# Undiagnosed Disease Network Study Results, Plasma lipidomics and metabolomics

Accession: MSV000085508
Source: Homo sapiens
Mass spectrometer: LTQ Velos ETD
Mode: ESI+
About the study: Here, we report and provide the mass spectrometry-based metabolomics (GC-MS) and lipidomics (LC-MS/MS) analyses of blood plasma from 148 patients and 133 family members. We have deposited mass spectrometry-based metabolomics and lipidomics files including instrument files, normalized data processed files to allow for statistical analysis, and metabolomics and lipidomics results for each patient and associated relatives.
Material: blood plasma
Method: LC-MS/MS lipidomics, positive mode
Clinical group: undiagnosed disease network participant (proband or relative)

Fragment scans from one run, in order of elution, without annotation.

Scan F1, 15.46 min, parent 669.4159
W [below 15%]: 116.089 135.020 136.144 139.912 449.858 499.116 | S [above 50% of base peak]: 499.238 555.303

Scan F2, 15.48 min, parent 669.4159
W [below 15%]: 283.267 301.107 311.278 328.050 339.328 441.230 469.529 477.269 484.447 491.219 527.583 545.050 564.958 582.674 586.917 608.673 609.721 610.486 611.965 619.242 624.435 633.000 637.924 650.654 651.574 652.443 | M [15-50%]: 611.251 | S [above 50% of base peak]: 669.416

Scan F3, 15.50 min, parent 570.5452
W [below 15%]: 121.042 123.084 135.026 137.086 149.106 151.131 153.127 207.137 271.291 496.582 514.258 553.445 | M [15-50%]: 225.154 254.254 328.283 | S [above 50% of base peak]: 272.267

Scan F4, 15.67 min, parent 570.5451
W [below 15%]: 121.021 122.977 135.009 137.024 149.080 151.052 153.129 158.158 172.189 207.053 271.254 328.287 496.449 | M [15-50%]: 225.117 254.215 | S [above 50% of base peak]: 272.254

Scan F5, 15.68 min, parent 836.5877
W [below 15%]: 184.131 488.924 492.568 493.412 494.457 510.367 550.285 610.557 651.503 653.433 674.649 747.749 751.324 776.549 777.552 787.148 798.328 805.154 806.399 819.515 | M [15-50%]: 804.486 | S [above 50% of base peak]: 778.558 818.572

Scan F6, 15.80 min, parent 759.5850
W [below 15%]: 352.241 489.197 503.396 697.450 703.152 743.818 | M [15-50%]: 184.117 185.004 284.236 309.201 410.167 462.666 572.640 574.723 615.367 619.329 628.165 670.920 729.470 730.625 740.580 751.045 | S [above 50% of base peak]: 570.649 618.448 699.542 700.524 701.405 741.913

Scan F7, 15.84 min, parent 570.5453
W [below 15%]: 121.076 123.064 125.121 134.984 137.095 149.080 151.051 153.074 158.075 163.008 172.151 207.205 271.286 328.250 496.404 | M [15-50%]: 254.205 | S [above 50% of base peak]: 225.102 272.219

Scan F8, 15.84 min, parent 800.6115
W [below 15%]: 95.085 175.956 178.031 185.077 203.787 268.973 500.278 570.548 673.072 741.452 | M [15-50%]: 146.982 595.472 712.489 713.490 | S [above 50% of base peak]: 184.073 617.453

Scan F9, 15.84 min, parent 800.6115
W [below 15%]: 184.019 185.054 231.018 511.178 520.274 570.505 607.497 646.542 713.519 740.571 | M [15-50%]: 617.402 712.551 | S [above 50% of base peak]: 741.478

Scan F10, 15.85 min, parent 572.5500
W [below 15%]: 120.998 123.009 125.089 135.022 136.003 137.017 138.091 149.020 150.035 151.054 153.017 158.091 163.071 164.142 172.119 207.229 274.223 328.255 498.545 515.469 | M [15-50%]: 225.134 226.112 254.207 255.231 329.271 497.449 | S [above 50% of base peak]: 272.240 273.237

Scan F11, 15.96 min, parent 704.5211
W [below 15%]: 185.965 685.381 | M [15-50%]: 184.950 | S [above 50% of base peak]: 183.947

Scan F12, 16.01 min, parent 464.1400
W [below 15%]: 147.065 151.041 225.055 236.238 341.017 359.028 360.029 | M [15-50%]: 149.045 342.017 361.026 431.086 | S [above 50% of base peak]: 343.015

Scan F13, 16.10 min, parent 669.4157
W [below 15%]: 403.009 477.116 534.521 545.483 612.128 652.674 | S [above 50% of base peak]: 611.315

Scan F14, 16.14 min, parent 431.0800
W [below 15%]: 147.065 149.062 150.044 151.041 326.984 359.028 360.029 431.086 | M [15-50%]: 149.045 341.019 342.018 361.026 | S [above 50% of base peak]: 343.015

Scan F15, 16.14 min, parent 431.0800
W [below 15%]: 340.999 360.968 | M [15-50%]: 342.005 | S [above 50% of base peak]: 342.995

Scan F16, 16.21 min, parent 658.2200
W [below 15%]: 163.060 311.098 313.095 | M [15-50%]: 238.080 239.076 | S [above 50% of base peak]: 237.079

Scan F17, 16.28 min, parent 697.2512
W [below 15%]: 272.258 277.303 311.188 504.410 514.380 535.416 599.410 638.989 | M [15-50%]: 516.333 517.473 534.486 | S [above 50% of base peak]: 638.354

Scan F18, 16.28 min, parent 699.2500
W [below 15%]: 275.030 303.292 311.289 367.660 415.276 443.204 475.971 529.468 535.407 537.603 559.163 578.712 586.295 605.343 610.895 611.518 638.447 655.386 | M [15-50%]: 184.035 221.097 518.570 582.255 612.339 641.380 678.961 681.254 | S [above 50% of base peak]: 639.476 640.639

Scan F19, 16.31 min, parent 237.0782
W [below 15%]: 98.066 105.099 137.043 161.167 169.025 177.171 179.114 220.187 223.183 | M [15-50%]: 180.141 219.279 | S [above 50% of base peak]: 104.112

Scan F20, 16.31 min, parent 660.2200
W [below 15%]: 163.060 165.056 241.072 311.098 312.100 313.095 314.097 | M [15-50%]: 240.077 | S [above 50% of base peak]: 237.079 238.080 239.076

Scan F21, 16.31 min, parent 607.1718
W [below 15%]: 147.065 181.071 207.032 221.084 223.027 225.043 241.038 297.046 299.061 341.017 355.069 385.116 | M [15-50%]: 149.045 281.051 311.098 | S [above 50% of base peak]: 163.060 237.079

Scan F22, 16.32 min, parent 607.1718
W [below 15%]: 132.970 148.964 207.053 281.114 355.080 428.992 | S [above 50% of base peak]: 162.974 237.031 311.056 385.044

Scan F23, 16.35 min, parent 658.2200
W [below 15%]: 163.060 311.098 313.095 | M [15-50%]: 238.079 239.076 | S [above 50% of base peak]: 237.079

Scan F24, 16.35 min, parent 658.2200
W [below 15%]: 237.004 238.038 239.102 608.410 | S [above 50% of base peak]: 609.094

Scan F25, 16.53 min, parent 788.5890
W [below 15%]: 184.044 502.298 577.600 729.739 | S [above 50% of base peak]: 730.581

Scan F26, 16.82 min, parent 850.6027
W [below 15%]: 627.400 651.436 791.709 832.597 | M [15-50%]: 850.590 | S [above 50% of base peak]: 792.556

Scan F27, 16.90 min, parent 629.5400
W [below 15%]: 203.109 269.181 270.170 | M [15-50%]: 343.229 | S [above 50% of base peak]: 341.258 342.251

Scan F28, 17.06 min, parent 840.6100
W [below 15%]: 108.848 125.000 146.982 478.329 524.305 619.476 635.499 657.487 673.879 | S [above 50% of base peak]: 184.073

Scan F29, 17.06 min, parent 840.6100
W [below 15%]: 478.257 524.312 803.543 | M [15-50%]: 183.993 603.571 627.442 657.524 780.821 802.525 | S [above 50% of base peak]: 781.536 782.494

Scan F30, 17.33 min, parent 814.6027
W [below 15%]: 104.107 125.000 256.221 443.254 503.337 504.341 505.352 524.310 525.322 577.712 631.465 631.523 710.508 796.565 | M [15-50%]: 502.329 | S [above 50% of base peak]: 184.073
